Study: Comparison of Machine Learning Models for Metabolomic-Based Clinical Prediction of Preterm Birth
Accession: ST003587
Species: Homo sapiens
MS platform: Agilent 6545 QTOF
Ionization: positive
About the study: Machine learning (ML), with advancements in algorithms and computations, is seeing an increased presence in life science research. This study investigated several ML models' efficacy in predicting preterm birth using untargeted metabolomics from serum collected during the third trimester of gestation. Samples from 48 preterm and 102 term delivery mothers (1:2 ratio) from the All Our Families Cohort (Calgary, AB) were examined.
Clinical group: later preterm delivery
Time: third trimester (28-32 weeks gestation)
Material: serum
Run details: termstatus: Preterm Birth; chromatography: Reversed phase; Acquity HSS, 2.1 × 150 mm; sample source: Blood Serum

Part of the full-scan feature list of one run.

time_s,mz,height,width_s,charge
250,201.109,7.4e2,4,-
250,177.100,5.8e2,3,-
250,123.091,5.1e2,58,-
250,221.128,1.5e3,3,-
250,263.138,6.6e2,4,-
251,205.083,1.1e3,4,-
251,753.448,8.0e2,2,-
251,172.549,6.8e2,3,-
251,189.050,8.0e2,4,-
251,345.195,7.0e2,8,-
251,213.073,2.3e3,3,-
251,152.036,1.1e3,3,-
251,253.153,8.2e2,4,-
251,309.080,6.8e2,3,-
251,237.072,5.9e2,12,-
252,626.350,2.9e3,12,-
252,811.455,2.0e3,11,-
252,207.099,1.1e3,8,-
252,113.986,5.5e2,3,-
252,202.047,3.1e3,3,1
252,539.268,2.1e3,3,2
252,263.051,1.9e3,3,-
252,333.148,1.7e3,4,-
252,670.376,1.7e3,12,1
252,765.417,9.1e2,13,1
252,509.271,7.3e2,18,-
252,778.445,6.5e2,10,-
252,275.139,5.4e2,3,-
252,114.128,5.3e2,4,-
252,224.029,1.8e3,4,-
252,160.133,1.3e3,3,-
252,155.012,8.7e2,4,-
252,218.012,8.3e2,3,-
252,195.063,7.9e2,5,-
252,218.063,6.4e2,3,-
253,197.115,1.1e3,7,-
253,77.038,6.3e2,4,-
253,291.167,1.2e3,6,-
253,345.177,1.0e3,6,-
253,627.353,8.1e2,20,-
253,116.049,3.4e3,6,-
253,407.187,1.4e3,3,-
253,193.143,1.2e3,6,-
253,227.149,8.7e2,3,-
253,812.457,8.0e2,11,-
254,123.080,8.8e2,5,-
254,209.114,5.7e2,3,-
254,222.148,7.6e2,4,-
254,148.562,6.7e2,2,-
255,235.094,1.6e3,8,-
255,614.779,8.7e2,3,2
255,513.302,6.4e2,3,-
255,610.319,5.4e2,8,-
255,217.097,1.5e3,4,-
255,287.143,7.4e2,7,-
255,217.130,2.1e3,6,-
255,415.511,1.0e3,3,3
255,129.091,7.5e2,3,-
255,294.085,6.6e2,6,-
255,166.086,6.5e2,4,-
256,751.427,1.6e3,11,-
256,361.151,8.4e2,4,-
256,364.221,7.7e2,14,-
256,635.350,1.1e3,7,1
256,176.068,5.6e2,3,-
256,675.815,1.8e3,3,2
256,705.392,1.3e3,12,1
256,207.063,1.2e3,11,-
256,632.300,9.0e2,3,2
256,253.140,8.8e2,4,-
256,950.517,6.8e2,11,1
256,353.490,6.5e2,4,-
256,668.361,5.9e2,18,-
257,209.078,2.8e3,12,1
257,175.073,9.1e2,3,-
257,723.402,6.6e2,13,-
257,162.127,5.4e2,4,-
257,179.154,5.3e2,4,-
257,418.229,5.1e2,31,-
257,208.094,1.4e3,3,-
257,269.098,9.6e2,6,-
258,177.052,1.8e3,4,-
258,273.130,1.3e3,3,-
258,152.070,1.2e3,3,-
258,227.089,1.8e3,5,-
258,109.064,5.5e2,5,-
258,372.219,5.3e2,8,-
258,737.418,1.8e3,22,1
258,169.085,1.2e3,6,-
258,862.495,1.2e3,14,-
259,552.313,1.2e3,5,-
259,271.114,9.1e2,6,-
259,135.080,8.7e2,4,-
259,363.197,3.0e3,4,1
259,234.110,3.0e3,3,1
259,267.119,2.5e3,5,1
259,194.115,7.6e2,7,-
259,432.278,7.1e2,3,-
259,254.174,5.9e2,3,-
259,712.386,5.7e2,9,-
259,876.494,5.6e2,42,-
259,210.043,5.5e2,7,-
259,878.497,3.3e3,12,1
259,170.096,6.9e2,6,-
259,215.022,5.1e2,6,-
260,254.135,2.2e3,4,-
260,456.250,9.7e2,6,-
260,923.526,8.0e2,9,-
260,202.180,1.3e3,3,-
260,781.444,1.3e3,18,-
260,386.204,1.1e3,3,-
260,174.068,8.6e2,4,-
260,539.271,5.4e2,5,2
261,214.106,1.6e3,4,-
261,400.219,1.2e3,12,-
261,733.329,2.9e3,3,2
261,275.137,1.3e3,4,-
261,744.320,5.7e2,4,2
261,376.655,5.4e2,3,-
261,420.257,5.1e2,14,-
261,197.078,3.7e3,4,1
261,179.067,9.9e2,6,-
261,501.871,8.0e2,3,3
261,489.222,6.9e2,3,3
261,441.738,5.7e2,12,-
262,136.075,1.1e3,5,-
262,114.091,1.1e3,4,-
262,241.104,2.2e3,4,1
262,620.339,5.5e2,18,-
262,167.068,5.1e2,5,-
262,763.434,3.0e3,17,1
262,247.141,7.5e2,3,-
263,166.123,2.1e3,3,-
263,243.119,7.5e2,6,-
263,189.050,5.5e2,4,-
263,120.055,7.1e2,4,-
263,333.150,5.1e2,4,-
263,303.140,2.4e3,7,1
263,238.104,6.3e2,2,-
264,451.213,9.4e2,3,-
264,239.088,2.8e3,17,1
264,419.755,1.0e3,13,-
264,161.057,7.2e2,4,-
265,377.176,9.0e2,3,-
265,235.070,8.3e2,3,-
265,284.146,7.5e2,4,-
265,150.091,5.3e2,4,-
265,293.083,5.1e2,3,-
265,497.271,1.7e3,22,-
265,521.255,5.1e2,4,-
265,477.305,2.5e3,9,1
266,252.066,1.2e3,3,-
266,303.167,8.0e2,13,-
266,230.084,6.1e2,3,-
266,172.132,5.6e2,3,-
266,225.073,1.6e3,7,-
266,486.280,7.6e2,13,-
266,663.381,6.7e2,11,-
266,111.116,5.7e2,4,-
266,255.119,1.7e3,7,-
266,497.773,6.5e2,13,-
266,528.289,5.4e2,18,-
266,238.108,5.1e2,6,-
267,183.101,8.9e2,5,-
267,258.131,8.7e2,9,-
267,394.167,1.5e3,3,2
267,506.277,8.3e2,14,2
267,746.418,7.8e2,10,1
267,248.125,7.6e2,3,-
267,263.114,2.1e3,3,3
267,874.502,2.1e3,18,-
267,771.362,8.7e2,3,1
267,253.152,6.9e2,3,-
267,181.084,5.4e2,6,-
268,242.149,5.3e2,3,-
268,209.114,1.7e3,4,-
268,989.565,1.7e3,14,-
268,257.098,1.4e3,4,-
268,285.129,9.7e2,8,-
268,251.088,5.6e2,8,-
268,476.301,5.2e2,4,-
269,892.512,9.7e2,19,-
269,254.174,6.5e2,4,-
269,808.830,6.4e2,4,2
269,267.119,2.1e3,5,1
269,407.223,1.6e3,4,1
269,475.289,1.0e3,13,2
269,565.188,7.9e2,3,2
270,240.180,2.2e3,3,-
270,223.153,1.3e3,3,-
270,990.568,8.8e2,14,-
270,553.307,8.2e2,15,-
270,546.215,5.6e2,4,-
270,185.128,1.6e3,3,-
270,344.193,8.0e2,5,-
271,174.128,2.7e3,7,1
271,608.340,1.7e3,18,-
271,175.074,1.4e3,3,-
271,254.136,8.3e2,3,-
271,120.080,3.8e3,3,1
